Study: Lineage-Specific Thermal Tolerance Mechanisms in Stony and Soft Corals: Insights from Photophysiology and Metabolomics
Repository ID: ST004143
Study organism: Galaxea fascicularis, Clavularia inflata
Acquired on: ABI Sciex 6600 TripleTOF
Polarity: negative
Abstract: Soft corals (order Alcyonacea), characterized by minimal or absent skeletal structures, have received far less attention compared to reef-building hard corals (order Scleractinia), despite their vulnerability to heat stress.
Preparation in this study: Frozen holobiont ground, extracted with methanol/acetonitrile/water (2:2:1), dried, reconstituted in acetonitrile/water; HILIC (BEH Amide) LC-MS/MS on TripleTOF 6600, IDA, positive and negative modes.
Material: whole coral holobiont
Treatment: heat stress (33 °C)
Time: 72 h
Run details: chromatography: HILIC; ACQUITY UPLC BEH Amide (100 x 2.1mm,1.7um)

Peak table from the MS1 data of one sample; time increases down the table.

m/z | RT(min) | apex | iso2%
120.057 | 4.20 | 1.8e6 | -
116.929 | 4.22 | 3.6e6 | -
379.004 | 4.24 | 6.3e5 | -
238.039 | 4.24 | 6.2e5 | -
91.030 | 4.26 | 8.8e6 | -
216.998 | 4.26 | 1.3e6 | -
201.016 | 4.26 | 5.1e5 | -
78.919 | 4.27 | 2.1e6 | -
134.895 | 4.27 | 2.1e6 | -
80.917 | 4.27 | 1.9e6 | -
136.892 | 4.27 | 7.8e5 | -
167.013 | 4.28 | 1.2e6 | -
177.041 | 4.29 | 8.6e6 | -
98.025 | 4.29 | 6.8e6 | -
75.009 | 4.29 | 5.2e6 | -
227.006 | 4.29 | 3.7e6 | -
333.050 | 4.29 | 3.6e6 | -
71.014 | 4.29 | 2.7e6 | -
147.030 | 4.29 | 2.0e6 | -
259.013 | 4.29 | 1.4e6 | -
140.010 | 4.29 | 1.2e6 | -
199.010 | 4.29 | 9.3e5 | -
356.999 | 4.29 | 8.9e5 | -
291.977 | 4.29 | 7.2e5 | -
246.955 | 4.29 | 6.3e5 | -
341.022 | 4.29 | 6.0e5 | -
214.988 | 4.29 | 5.3e5 | -
256.059 | 4.30 | 2.6e6 | -
258.056 | 4.30 | 9.0e5 | -
155.020 | 4.30 | 7.8e5 | -
106.041 | 4.31 | 8.2e6 | -
124.052 | 4.31 | 1.9e6 | -
87.020 | 4.32 | 5.1e6 | -
89.015 | 4.32 | 3.3e6 | -
90.010 | 4.32 | 3.0e6 | -
82.030 | 4.32 | 2.9e6 | -
328.045 | 4.34 | 8.4e5 | -
120.057 | 4.36 | 1.9e6 | -
166.037 | 4.38 | 1.1e6 | -
90.010 | 4.39 | 3.0e6 | -
317.004 | 4.39 | 5.8e5 | -
87.020 | 4.40 | 4.4e6 | -
164.072 | 4.40 | 1.2e6 | -
168.015 | 4.40 | 8.5e5 | -
99.020 | 4.41 | 1.1e7 | -
79.030 | 4.41 | 4.8e6 | -
82.041 | 4.42 | 4.5e6 | -
112.015 | 4.42 | 3.3e6 | -
152.996 | 4.42 | 2.6e6 | -
138.023 | 4.42 | 6.3e5 | -
116.929 | 4.43 | 5.2e6 | -
194.906 | 4.43 | 1.7e6 | -
117.929 | 4.43 | 6.5e5 | -
82.041 | 4.49 | 5.1e6 | -
168.034 | 4.49 | 2.9e6 | -
109.041 | 4.49 | 2.3e6 | -
103.015 | 4.49 | 2.1e6 | -
218.103 | 4.49 | 9.4e5 | -
82.030 | 4.50 | 2.9e6 | -
130.087 | 4.50 | 2.1e6 | -
109.004 | 4.50 | 1.7e6 | -
106.041 | 4.51 | 7.4e6 | -
98.025 | 4.51 | 3.7e6 | -
189.980 | 4.51 | 5.9e5 | -
165.034 | 4.51 | 5.2e5 | -
99.020 | 4.52 | 1.1e7 | -
129.019 | 4.52 | 7.1e6 | -
175.025 | 4.52 | 3.7e6 | -
112.015 | 4.52 | 3.2e6 | -
169.062 | 4.52 | 2.0e6 | -
207.051 | 4.52 | 1.9e6 | -
124.052 | 4.52 | 1.9e6 | -
283.029 | 4.52 | 1.3e6 | -
223.028 | 4.52 | 1.2e6 | -
142.051 | 4.52 | 1.0e6 | -
174.041 | 4.52 | 8.5e5 | -
201.016 | 4.52 | 7.3e5 | -
682.977 | 4.52 | 7.1e5 | 33
218.999 | 4.52 | 6.9e5 | -
202.108 | 4.52 | 5.7e5 | -
191.068 | 4.52 | 5.5e5 | -
89.014 | 4.53 | 2.9e6 | -
89.024 | 4.53 | 1.1e6 | -
219.007 | 4.53 | 1.1e6 | -
441.018 | 4.53 | 1.0e6 | -
186.008 | 4.54 | 3.2e6 | -
166.995 | 4.54 | 9.8e5 | -
181.048 | 4.55 | 6.1e6 | -
138.042 | 4.55 | 3.5e6 | -
112.015 | 4.55 | 3.3e6 | -
501.027 | 4.55 | 2.0e6 | 37
517.004 | 4.55 | 1.8e6 | -
341.999 | 4.55 | 1.5e6 | -
667.000 | 4.55 | 5.9e5 | 56
217.014 | 4.55 | 5.1e5 | -
218.006 | 4.57 | 5.5e6 | -
260.024 | 4.57 | 3.0e6 | -
203.030 | 4.57 | 2.2e6 | -
96.020 | 4.57 | 1.9e6 | -
326.022 | 4.57 | 1.5e6 | -
